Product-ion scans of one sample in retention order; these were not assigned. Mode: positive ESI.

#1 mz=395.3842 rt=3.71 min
(395.3889 | 100) (377.3767 | 16) (377.3340 | 25) (377.1156 | 5) (359.3721 | 11) (335.3215 | 4) (335.1057 | 6) (249.2544 | 5) (153.1273 | 8) (152.0274 | 3) (151.0249 | 9) (150.0267 | 8) (149.1281 | 5) (149.0294 | 4) (135.1205 | 4) (125.1352 | 4) (121.1041 | 4) (109.1042 | 4) (95.0951 | 3) (83.0872 | 4) (69.0732 | 4) (59.0627 | 3).

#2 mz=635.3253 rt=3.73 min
(635.3241 | 100) (633.3231 | 2) (618.4382 | 2) (579.2974 | 1) (579.2634 | 16) (575.3262 | 1) (523.1990 | 15) (467.1332 | 8) (417.1514 | 1) (361.1118 | 2) (361.0862 | 1) (335.1748 | 2) (305.0299 | 1) (297.1257 | 1) (279.1080 | 2) (271.2040 | 2) (241.1989 | 1) (223.0445 | 1) (219.1746 | 6) (215.1443 | 1) (163.1131 | 3) (59.0640 | 2).

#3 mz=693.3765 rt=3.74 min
(693.3753 | 100) (657.4462 | 1) (633.3799 | 1) (415.2704 | 10) (414.2625 | 12) (413.2735 | 3) (413.2579 | 1) (303.1423 | 2) (302.1394 | 3) (301.1452 | 2) (59.0633 | 4).

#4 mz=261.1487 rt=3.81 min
(261.1455 | 66) (244.1890 | 7) (244.1460 | 13) (218.2016 | 18) (201.0621 | 27) (178.0536 | 11) (160.0354 | 82) (160.0022 | 16) (159.0347 | 16) (159.0033 | 29) (141.0121 | 29) (140.9992 | 10) (140.0033 | 25) (99.9785 | 48) (98.9755 | 100) (59.0611 | 16).

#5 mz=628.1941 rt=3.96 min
(628.1915 | 77) (611.4512 | 6) (611.2862 | 18) (611.1699 | 4) (593.1518 | 5) (517.2485 | 5) (445.1182 | 25) (429.0905 | 11) (371.1010 | 100) (355.0692 | 79) (341.0166 | 15) (297.0815 | 6) (281.0497 | 17) (266.9967 | 16) (223.0633 | 20).

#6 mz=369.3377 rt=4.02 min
(369.3396 | 100) (324.3288 | 94) (301.1536 | 8) (285.3133 | 5) (267.2697 | 5) (267.2212 | 5) (266.9833 | 19) (266.9652 | 18) (259.2421 | 7) (233.2274 | 7) (215.1754 | 9) (149.1327 | 7) (133.1059 | 5) (97.1032 | 4) (95.0839 | 13) (89.1133 | 4) (88.1139 | 11) (85.0635 | 21) (81.0664 | 9) (59.0617 | 6).

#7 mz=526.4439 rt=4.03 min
(509.4020 | 36) (491.4473 | 12) (491.4266 | 34) (473.4402 | 100) (473.4188 | 17) (473.3534 | 23) (459.3951 | 17) (413.2651 | 16) (327.1975 | 19) (283.2726 | 4) (95.0832 | 8) (89.0687 | 10) (88.1137 | 39).

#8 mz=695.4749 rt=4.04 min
(695.4726 | 25) (678.4474 | 13) (580.5378 | 100) (219.1727 | 21).

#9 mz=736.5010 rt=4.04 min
(736.5094 | 100) (719.5565 | 2) (701.5971 | 2) (695.3964 | 2) (678.3688 | 2) (676.4145 | 2) (616.1712 | 2) (581.4567 | 1) (413.2715 | 10) (308.0874 | 2) (184.0701 | 3) (59.0660 | 1).

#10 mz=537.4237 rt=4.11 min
(537.4250 | 100) (520.4438 | 3) (519.4788 | 1) (485.3060 | 1) (479.3646 | 2) (477.3525 | 1) (477.3189 | 6) (385.2921 | 2) (335.1826 | 1) (282.0559 | 1) (59.0631 | 12).

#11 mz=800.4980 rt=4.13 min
(800.5003 | 100) (782.5698 | 4) (782.5202 | 2) (725.4921 | 2) (414.2750 | 3) (413.2686 | 3) (409.3242 | 1) (393.2904 | 16) (392.2919 | 28) (391.2802 | 17) (280.1582 | 1) (279.1591 | 3) (261.1503 | 2) (184.0721 | 2) (167.0300 | 3) (150.0241 | 3) (149.0225 | 6) (59.0627 | 1).

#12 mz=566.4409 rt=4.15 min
(369.3504 | 100) (88.1141 | 4).

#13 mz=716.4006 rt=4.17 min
(716.4065 | 100) (699.3732 | 75) (565.3003 | 29) (563.2877 | 8) (431.2284 | 12) (395.2101 | 3) (119.0865 | 10).

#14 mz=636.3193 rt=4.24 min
(636.3240 | 14) (619.2950 | 100) (589.2823 | 11).

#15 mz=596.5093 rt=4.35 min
(596.5093 | 100) (579.4877 | 39) (561.4892 | 15) (543.4780 | 12) (525.4677 | 3) (515.4802 | 3) (327.1982 | 3) (177.1124 | 2) (133.0858 | 3) (89.0598 | 2).

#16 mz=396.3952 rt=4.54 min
(396.3942 | 100) (379.3525 | 3) (379.3148 | 6) (338.3326 | 7) (59.0626 | 76).

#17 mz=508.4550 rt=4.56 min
(508.4563 | 100) (491.4317 | 68) (491.2286 | 6) (490.4764 | 4) (490.4515 | 3) (473.3920 | 3) (435.1658 | 4) (435.1490 | 4) (379.1059 | 5) (283.2686 | 3) (262.2499 | 8) (239.1571 | 4) (230.2400 | 4) (230.1436 | 3) (203.1095 | 3) (133.0836 | 5) (118.1243 | 17) (118.0888 | 7) (89.0599 | 5).

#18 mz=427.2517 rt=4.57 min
(427.2544 | 100) (410.4178 | 1) (410.3917 | 3) (410.3706 | 1) (409.3802 | 4) (329.1406 | 5) (324.3290 | 4) (267.2731 | 1) (261.0859 | 2) (261.0708 | 2) (247.0650 | 12) (243.1302 | 2) (205.0146 | 1) (194.9941 | 5) (184.0700 | 2) (180.9808 | 3) (179.0013 | 16) (164.9852 | 11) (88.1139 | 5).

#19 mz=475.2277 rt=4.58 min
(475.2255 | 68) (419.1639 | 100) (418.1589 | 28) (417.1552 | 9) (363.1004 | 6) (362.1019 | 4) (147.0184 | 7).

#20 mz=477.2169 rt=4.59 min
(477.2144 | 7) (417.1587 | 100) (361.0958 | 41) (335.1766 | 56) (305.0327 | 15) (279.1145 | 29) (271.2050 | 18) (243.1726 | 4) (223.0513 | 16) (215.1419 | 11).

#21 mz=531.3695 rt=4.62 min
(531.3721 | 100) (513.4184 | 4) (119.0842 | 2) (59.0622 | 9).

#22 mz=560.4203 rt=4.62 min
(560.4228 | 100) (543.4681 | 1) (543.4155 | 1) (542.4733 | 6) (397.3579 | 1) (170.0925 | 1) (88.1128 | 13).

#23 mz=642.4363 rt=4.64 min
(642.4330 | 17) (625.4064 | 18) (625.3192 | 100) (624.3200 | 5) (569.2578 | 10) (568.2552 | 4) (513.1948 | 10) (512.1951 | 7) (505.3496 | 10) (487.3419 | 4) (385.2944 | 5).

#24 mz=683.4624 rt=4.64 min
(623.3160 | 100) (622.3123 | 20) (567.2519 | 15) (566.2496 | 5) (511.1921 | 15) (510.1876 | 10).

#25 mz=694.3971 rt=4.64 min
(694.3986 | 100) (692.1954 | 1) (621.3121 | 3) (579.5309 | 20) (74.0972 | 10).

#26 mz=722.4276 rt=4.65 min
(722.4253 | 93) (621.3094 | 100) (565.2422 | 7) (509.1824 | 7) (102.1282 | 32).

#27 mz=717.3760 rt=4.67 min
(717.3762 | 100) (659.2513 | 6) (184.0730 | 42) (97.0771 | 30).

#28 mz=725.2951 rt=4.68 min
(725.2912 | 58) (684.2390 | 7) (643.2915 | 100) (624.3245 | 12) (623.3198 | 7).

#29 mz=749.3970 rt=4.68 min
(749.4037 | 100) (708.2148 | 6) (643.2939 | 29) (621.3240 | 7) (621.2997 | 2) (184.0733 | 8) (129.1019 | 51) (87.0546 | 12).

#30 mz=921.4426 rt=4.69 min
(921.4443 | 70) (643.2927 | 100) (301.1391 | 20).

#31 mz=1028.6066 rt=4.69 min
(1028.6101 | 13) (638.3347 | 45) (621.3082 | 100) (565.2422 | 6).

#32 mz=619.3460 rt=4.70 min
(559.4683 | 70) (509.1967 | 100) (470.3735 | 32) (431.1437 | 92) (309.2425 | 26).

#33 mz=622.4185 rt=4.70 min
(620.3293 | 5) (566.2511 | 83) (565.2484 | 16) (510.1885 | 100) (509.1859 | 47) (454.1270 | 33) (453.1232 | 21) (434.1586 | 9) (433.1543 | 7) (398.0641 | 7) (397.0609 | 6) (336.1815 | 21) (335.1776 | 16) (280.1188 | 16) (279.1147 | 19) (272.2100 | 15) (271.2059 | 12) (224.0555 | 12) (223.0522 | 20) (216.1465 | 5) (215.1431 | 6).

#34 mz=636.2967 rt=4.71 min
(622.3183 | 50) (621.3395 | 5) (621.3065 | 100) (619.5040 | 16) (619.4069 | 9) (619.3150 | 8) (619.3032 | 5) (619.2864 | 26) (601.4474 | 5) (589.2855 | 7) (576.3138 | 7) (565.2396 | 15) (509.1927 | 25) (509.1673 | 16) (335.1693 | 9).

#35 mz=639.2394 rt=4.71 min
(624.3235 | 6) (623.9501 | 4) (622.3118 | 100) (621.3096 | 11) (566.2498 | 34) (565.2473 | 12) (510.1876 | 23) (509.1839 | 17) (454.1260 | 10) (453.1224 | 8) (336.1808 | 10) (335.1772 | 9) (280.1178 | 6) (279.1143 | 7) (272.2094 | 6) (271.2060 | 5) (223.0516 | 5).

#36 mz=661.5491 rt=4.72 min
(184.0731 | 100).

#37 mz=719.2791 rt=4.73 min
(719.2768 | 100) (701.5582 | 3) (659.2608 | 2) (367.0984 | 1) (184.0723 | 25) (99.0918 | 2).

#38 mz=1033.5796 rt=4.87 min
(1033.5692 | 100) (643.2891 | 39) (413.2647 | 67).

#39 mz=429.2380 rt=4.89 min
(429.2415 | 100) (412.3813 | 1) (412.3447 | 1) (411.3863 | 1) (411.3552 | 1) (394.3447 | 1) (383.3324 | 2) (368.8907 | 1) (301.1379 | 1) (281.0206 | 1) (233.1446 | 1) (165.0900 | 14) (151.1433 | 1) (149.0965 | 1) (137.0970 | 1) (109.1053 | 1) (88.1132 | 1) (59.0607 | 1).

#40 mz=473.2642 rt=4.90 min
(473.2658 | 100) (456.4233 | 2) (455.3427 | 5) (417.1596 | 49) (415.2720 | 3) (414.2699 | 9) (413.2676 | 48) (391.3206 | 3) (361.1352 | 2) (361.0983 | 5) (305.0387 | 4) (301.1464 | 2) (147.0224 | 2) (88.1116 | 3) (59.0629 | 14).

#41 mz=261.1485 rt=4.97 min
(226.1856 | 18) (201.0589 | 61) (201.0255 | 25) (160.0395 | 30) (160.0005 | 39) (159.0300 | 44) (158.9947 | 66) (158.0155 | 20) (141.0034 | 28) (140.0061 | 67) (107.0699 | 4) (99.9798 | 40) (98.9750 | 100).

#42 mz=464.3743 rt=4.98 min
(464.3774 | 100) (447.4000 | 4) (446.4027 | 3) (446.3742 | 3) (429.3552 | 8) (428.3497 | 3) (423.3828 | 3) (404.3718 | 4) (341.0554 | 3) (321.1194 | 3) (88.1153 | 4) (74.0974 | 48).

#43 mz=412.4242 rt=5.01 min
(412.4250 | 100) (395.4066 | 8) (395.3842 | 50) (395.3593 | 17) (395.3307 | 3) (395.3041 | 2) (377.3680 | 2) (377.3233 | 3) (377.2411 | 2) (363.3253 | 5) (297.2831 | 6) (245.2259 | 2) (151.1464 | 3) (100.1145 | 3) (83.0883 | 3) (59.0855 | 2) (59.0626 | 54).

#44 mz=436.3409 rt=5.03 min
(436.3452 | 100) (419.3593 | 7) (419.3176 | 76) (419.1674 | 11) (406.2289 | 3) (395.1047 | 7) (391.3100 | 3) (391.2819 | 9) (377.1266 | 23) (376.3233 | 4) (331.3085 | 5) (293.1740 | 9) (275.1599 | 5) (264.9623 | 3) (261.0423 | 10) (220.9668 | 3) (167.0334 | 5) (149.0240 | 46) (127.1464 | 4) (88.1091 | 4).

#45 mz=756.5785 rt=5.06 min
(738.5130 | 5) (698.5264 | 95) (697.5384 | 18) (697.5064 | 7) (697.4614 | 5) (639.4507 | 46) (638.4485 | 21) (545.5070 | 100) (515.4598 | 20) (514.4573 | 11) (463.4304 | 9) (449.4080 | 4) (327.3102 | 4) (203.1783 | 6) (191.1792 | 7) (184.0690 | 12).

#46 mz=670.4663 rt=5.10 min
(670.4723 | 86) (653.4449 | 100) (519.3680 | 68) (501.3539 | 29) (385.2974 | 53) (367.2771 | 7) (239.2360 | 14) (119.0861 | 15).

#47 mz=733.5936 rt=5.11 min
(733.5972 | 23) (675.5447 | 100) (184.0731 | 24).

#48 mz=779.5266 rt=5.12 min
(779.5331 | 100) (697.5262 | 69) (638.4502 | 21) (514.4590 | 8) (184.0735 | 4).

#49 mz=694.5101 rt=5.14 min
(694.5175 | 100) (579.5302 | 81) (492.4799 | 5) (474.4660 | 5).

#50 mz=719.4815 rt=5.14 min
(719.4779 | 100) (702.4419 | 79) (646.3892 | 4) (617.1813 | 9) (616.4138 | 14) (496.2890 | 11) (441.2974 | 11) (219.1744 | 79) (184.0728 | 30).

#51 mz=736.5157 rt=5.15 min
(719.5237 | 4) (719.4977 | 9) (705.5153 | 17) (698.5239 | 6) (697.5385 | 21) (678.5692 | 11) (678.5455 | 29) (678.5031 | 100) (678.4612 | 4) (677.4738 | 8) (675.9807 | 6) (618.2002 | 5) (618.1652 | 12) (595.5034 | 7) (595.4695 | 5) (553.4609 | 6) (515.4740 | 5) (514.4526 | 5) (184.0741 | 50).

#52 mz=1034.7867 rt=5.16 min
(1034.7777 | 93) (1025.9585 | 5) (1005.0053 | 4) (871.4188 | 4) (723.5311 | 8) (698.5455 | 9) (698.5198 | 21) (697.5481 | 32) (697.5189 | 100) (644.3026 | 39) (644.2736 | 19) (643.3052 | 25) (643.2770 | 28) (638.4425 | 20) (514.4658 | 10) (414.2685 | 20) (413.2674 | 33) (104.1055 | 6).

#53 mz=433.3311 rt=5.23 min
(433.3313 | 100) (416.2594 | 13) (416.2138 | 8) (398.2026 | 5) (381.2464 | 18) (293.1741 | 4) (289.1766 | 9) (275.1661 | 19) (149.0244 | 43) (147.1188 | 2) (141.1622 | 7) (127.1460 | 6) (99.1172 | 2) (85.1028 | 10) (71.0876 | 11) (57.0722 | 7).

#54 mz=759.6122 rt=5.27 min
(759.6087 | 21) (701.5599 | 100) (184.0730 | 22).

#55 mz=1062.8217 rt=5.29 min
(1062.8197 | 94) (724.5547 | 10) (724.5252 | 5) (723.5374 | 65) (702.5579 | 14) (701.5589 | 100) (664.4730 | 8) (540.4727 | 5) (184.0728 | 12).

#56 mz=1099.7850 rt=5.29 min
(1099.7878 | 100) (775.4758 | 3) (724.5662 | 3) (724.5359 | 11) (723.5410 | 72) (664.4610 | 13) (540.4774 | 4).

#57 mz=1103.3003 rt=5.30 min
(1103.3020 | 100) (724.5438 | 44) (723.5440 | 95) (664.4649 | 18) (540.4742 | 7).

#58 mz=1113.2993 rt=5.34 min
(1113.3132 | 100) (1093.0005 | 9) (1082.3547 | 4) (1082.3069 | 8) (1053.4823 | 8) (1052.4513 | 7) (1051.4624 | 10) (725.5414 | 16) (724.5440 | 40) (723.5427 | 96) (666.4866 | 7) (665.4886 | 6) (664.4768 | 4) (664.4509 | 4) (540.4728 | 9).

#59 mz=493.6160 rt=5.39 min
(475.4582 | 14) (445.3543 | 9) (367.3690 | 16) (367.3487 | 12) (367.2716 | 16) (177.1586 | 6) (149.0202 | 8) (103.1399 | 4) (103.1297 | 24) (103.0921 | 6) (103.0868 | 16) (102.1266 | 100) (60.0834 | 5) (55.0570 | 5).

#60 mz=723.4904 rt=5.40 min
(664.4689 | 100) (540.4731 | 60).

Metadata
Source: Homo sapiens
Study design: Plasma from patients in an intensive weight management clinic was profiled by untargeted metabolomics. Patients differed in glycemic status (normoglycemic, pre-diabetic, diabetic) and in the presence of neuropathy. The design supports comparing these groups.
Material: plasma
Clinical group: Normoglycemic
Neuropathy: no neuropathy
Method: reversed-phase LC-MS QTOF positive mode
Data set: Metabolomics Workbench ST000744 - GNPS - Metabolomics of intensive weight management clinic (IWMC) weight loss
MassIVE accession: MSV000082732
